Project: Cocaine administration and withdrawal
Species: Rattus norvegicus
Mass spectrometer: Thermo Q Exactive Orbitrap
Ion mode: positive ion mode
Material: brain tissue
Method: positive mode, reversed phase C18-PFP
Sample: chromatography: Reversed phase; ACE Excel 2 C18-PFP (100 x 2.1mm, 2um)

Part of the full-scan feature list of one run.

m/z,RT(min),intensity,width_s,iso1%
703.4,5.87,2.9e4,5,-
371.2,5.87,6.1e4,4,-
689.5,5.87,4.7e4,6,-
373.0,5.87,4.5e4,3,-
663.4,5.87,4.0e4,5,-
715.4,5.87,3.1e4,6,-
909.7,5.87,2.8e4,3,-
621.2,5.88,8.7e4,2,42
887.6,5.88,7.7e4,2,-
716.3,5.88,5.1e4,4,59
613.8,5.88,5.0e4,5,-
618.7,5.88,4.2e4,3,-
875.7,5.88,4.2e4,8,-
368.6,5.88,3.8e4,4,-
714.2,5.88,3.6e4,9,-
372.2,5.88,3.2e4,5,-
492.2,5.88,3.0e4,4,-
975.9,5.88,3.0e4,2,-
696.5,5.88,2.8e4,7,-
885.4,5.88,2.7e4,6,-
413.4,5.89,1.3e5,2,-
370.5,5.89,9.1e4,3,-
619.5,5.89,4.0e4,3,-
603.4,5.89,3.8e4,3,-
787.1,5.89,3.6e4,3,-
632.4,5.89,3.5e4,7,-
803.0,5.89,3.0e4,3,-
390.3,5.90,4.0e4,4,-
750.9,5.90,3.2e4,3,-
375.5,5.90,1.0e5,2,-
393.4,5.90,8.0e4,3,27
770.6,5.90,4.6e4,3,-
359.2,5.91,7.0e4,3,-
752.1,5.91,2.9e4,5,-
869.9,5.93,2.8e4,4,-
641.2,5.93,2.9e4,3,-
607.8,5.94,4.6e4,4,-
642.0,5.95,4.8e4,3,-
200.9,5.96,8.1e4,4,-
451.1,5.96,3.8e4,3,-
882.1,5.96,7.1e4,4,-
453.4,5.97,1.0e5,2,-
882.6,5.97,6.7e4,4,-
288.8,5.97,4.9e4,3,17
529.7,5.97,4.5e4,4,-
459.2,5.97,4.4e4,3,39
864.4,5.97,3.2e4,5,-
468.1,5.97,3.0e4,2,-
185.2,5.98,1.1e5,4,-
153.2,5.98,8.0e4,3,11
827.9,5.98,7.1e4,2,49
440.1,5.98,7.1e4,2,-
864.9,5.98,5.9e4,4,-
681.7,5.98,5.8e4,2,-
800.0,5.98,4.6e4,4,-
674.6,5.98,3.7e4,3,-
484.1,5.98,3.4e4,5,-
846.5,5.98,3.4e4,17,-
906.0,5.98,3.2e4,9,-
675.6,5.98,3.2e4,4,-
847.9,5.98,3.0e4,2,-
421.8,5.98,3.0e4,6,-
265.0,5.98,1.1e5,3,19
827.3,5.98,1.0e5,3,-
681.0,5.98,8.2e4,2,-
495.1,5.98,7.5e4,3,-
496.4,5.98,6.3e4,4,-
891.1,5.98,6.2e4,3,46
799.4,5.98,5.0e4,3,-
982.2,5.98,4.7e4,3,-
889.1,5.98,4.6e4,3,85
888.1,5.98,3.3e4,5,-
932.5,5.98,3.3e4,3,-
604.8,5.98,3.3e4,3,-
862.7,5.98,3.2e4,2,-
817.3,5.99,1.1e5,3,-
495.8,5.99,1.0e5,3,47
603.5,5.99,8.9e4,3,56
888.7,5.99,5.5e4,5,71
933.0,5.99,5.2e4,5,-
946.6,5.99,5.1e4,2,63
494.6,5.99,5.1e4,4,-
959.1,5.99,4.0e4,2,-
853.9,5.99,3.7e4,4,-
998.5,5.99,3.5e4,2,79
863.8,5.99,3.0e4,6,-
702.0,5.99,3.0e4,3,-
795.1,5.99,2.8e4,3,-
694.0,6.00,1.2e5,2,-
409.3,6.00,1.0e5,3,-
688.2,6.00,9.8e4,3,-
439.4,6.00,9.6e4,3,-
510.1,6.00,6.8e4,3,-
801.0,6.00,5.7e4,4,-
886.5,6.00,5.6e4,4,-
611.4,6.00,5.4e4,3,-
885.1,6.00,4.7e4,2,-
634.7,6.00,4.7e4,4,48
612.2,6.00,4.7e4,3,-
727.5,6.00,4.1e4,3,-
